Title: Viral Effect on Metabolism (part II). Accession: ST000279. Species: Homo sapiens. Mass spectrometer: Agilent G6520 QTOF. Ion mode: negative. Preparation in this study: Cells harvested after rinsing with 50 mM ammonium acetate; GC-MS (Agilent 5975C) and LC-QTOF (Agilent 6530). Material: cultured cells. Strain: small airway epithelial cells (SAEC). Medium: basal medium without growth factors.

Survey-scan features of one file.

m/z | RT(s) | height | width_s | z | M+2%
474.283 | 1647 | 1.0e3 | 18 | - | -
463.288 | 1649 | 1.4e3 | 5 | - | -
215.035 | 1649 | 1.0e3 | 111 | - | -
339.034 | 1650 | 2.5e3 | 83 | - | -
293.176 | 1651 | 1.3e3 | 16 | - | -
198.954 | 1651 | 9.8e2 | 18 | - | -
417.265 | 1652 | 1.2e3 | 9 | - | -
210.924 | 1653 | 1.7e3 | 11 | - | -
263.045 | 1653 | 1.4e3 | 10 | - | -
487.282 | 1653 | 1.3e3 | 29 | - | -
480.969 | 1653 | 1.1e3 | 85 | - | -
361.189 | 1655 | 1.2e3 | 39 | - | -
446.267 | 1655 | 9.6e2 | 11 | - | -
234.923 | 1656 | 1.7e3 | 96 | - | -
134.972 | 1656 | 1.2e3 | 22 | - | -
255.022 | 1657 | 1.0e3 | 11 | - | -
306.076 | 1658 | 1.1e3 | 27 | - | -
255.026 | 1661 | 1.4e3 | 13 | - | -
294.890 | 1661 | 9.8e2 | 68 | - | -
263.046 | 1662 | 1.2e3 | 7 | - | -
489.295 | 1662 | 1.2e3 | 36 | - | -
297.152 | 1662 | 9.9e2 | 31 | - | -
291.100 | 1663 | 1.1e3 | 20 | - | -
286.100 | 1663 | 1.1e3 | 7 | - | -
194.975 | 1663 | 1.0e3 | 7 | - | -
194.938 | 1664 | 2.1e3 | 41 | - | -
180.996 | 1665 | 1.3e3 | 10 | - | -
351.096 | 1666 | 1.8e3 | 79 | - | -
214.913 | 1666 | 9.8e2 | 8 | - | -
286.048 | 1667 | 1.3e3 | 43 | - | -
195.035 | 1668 | 1.3e3 | 27 | - | -
344.996 | 1669 | 1.5e3 | 16 | - | -
341.029 | 1669 | 1.4e3 | 73 | - | -
225.073 | 1669 | 1.0e3 | 11 | - | -
327.015 | 1671 | 2.1e3 | 177 | - | -
288.910 | 1671 | 1.6e3 | 61 | - | -
236.172 | 1673 | 1.1e3 | 17 | - | -
192.903 | 1674 | 1.0e3 | 68 | - | -
268.156 | 1675 | 1.4e3 | 113 | - | -
304.170 | 1675 | 1.3e3 | 58 | - | -
417.267 | 1675 | 1.0e3 | 60 | - | -
347.212 | 1676 | 1.0e3 | 47 | - | -
326.021 | 1677 | 1.1e3 | 61 | - | -
269.243 | 1677 | 1.1e3 | 13 | - | -
307.012 | 1678 | 1.4e3 | 47 | - | -
435.279 | 1680 | 1.6e3 | 17 | - | -
237.091 | 1681 | 1.6e3 | 148 | - | -
220.066 | 1682 | 1.3e3 | 93 | - | -
291.097 | 1683 | 1.1e3 | 7 | - | -
361.188 | 1683 | 9.8e2 | 41 | - | -
344.996 | 1684 | 1.6e3 | 35 | - | -
196.999 | 1684 | 1.2e3 | 6 | - | -
463.293 | 1685 | 1.3e3 | 17 | - | -
248.049 | 1685 | 1.2e3 | 32 | - | -
117.000 | 1686 | 1.1e3 | 18 | - | -
261.056 | 1686 | 1.1e3 | 9 | - | -
356.994 | 1687 | 9.8e2 | 38 | - | -
276.047 | 1688 | 1.0e3 | 28 | - | -
352.856 | 1689 | 1.1e3 | 47 | - | -
274.053 | 1690 | 2.2e3 | 193 | - | -
288.913 | 1690 | 1.4e3 | 14 | - | -
262.075 | 1690 | 1.3e3 | 67 | - | -
365.244 | 1690 | 9.8e2 | 18 | - | -
225.077 | 1691 | 1.3e3 | 16 | - | -
291.101 | 1691 | 1.3e3 | 92 | - | -
195.035 | 1692 | 1.1e3 | 6 | - | -
191.020 | 1693 | 1.6e3 | 65 | - | -
418.251 | 1693 | 1.3e3 | 74 | - | -
132.997 | 1694 | 1.6e3 | 222 | - | -
293.176 | 1694 | 1.1e3 | 81 | - | -
261.125 | 1694 | 9.7e2 | 47 | - | -
196.995 | 1697 | 1.7e3 | 64 | - | -
271.026 | 1697 | 1.5e3 | 30 | - | -
356.994 | 1697 | 1.2e3 | 83 | - | -
435.282 | 1698 | 1.6e3 | 41 | - | -
263.043 | 1698 | 1.4e3 | 5 | - | -
230.990 | 1699 | 2.5e3 | 116 | - | -
194.906 | 1699 | 1.8e3 | 37 | - | -
956.971 | 1700 | 1.8e3 | 4 | - | -
997.010 | 1700 | 1.6e3 | 8 | - | -
968.997 | 1700 | 1.5e3 | 14 | - | -
449.284 | 1700 | 1.4e3 | 15 | - | -
119.136 | 1700 | 1.3e3 | 23 | - | -
985.000 | 1700 | 1.2e3 | 9 | - | -
311.169 | 1700 | 1.2e3 | 50 | - | -
325.183 | 1700 | 1.0e3 | 76 | - | -
269.245 | 1700 | 9.9e2 | 15 | - | -
341.033 | 1701 | 1.3e3 | 9 | - | -
352.037 | 1703 | 1.2e3 | 86 | - | -
255.023 | 1703 | 1.2e3 | 14 | - | -
286.046 | 1703 | 9.8e2 | 35 | - | -
461.290 | 1704 | 1.4e3 | 35 | - | -
476.325 | 1705 | 1.0e3 | 8 | - | -
463.287 | 1706 | 1.1e3 | 8 | - | -
351.095 | 1707 | 1.7e3 | 69 | - | -
277.054 | 1708 | 1.0e3 | 21 | - | -
138.020 | 1709 | 9.8e2 | 72 | - | -
263.042 | 1710 | 1.8e3 | 46 | - | -
234.924 | 1710 | 1.4e3 | 83 | - | -
475.302 | 1710 | 1.1e3 | 39 | - | -
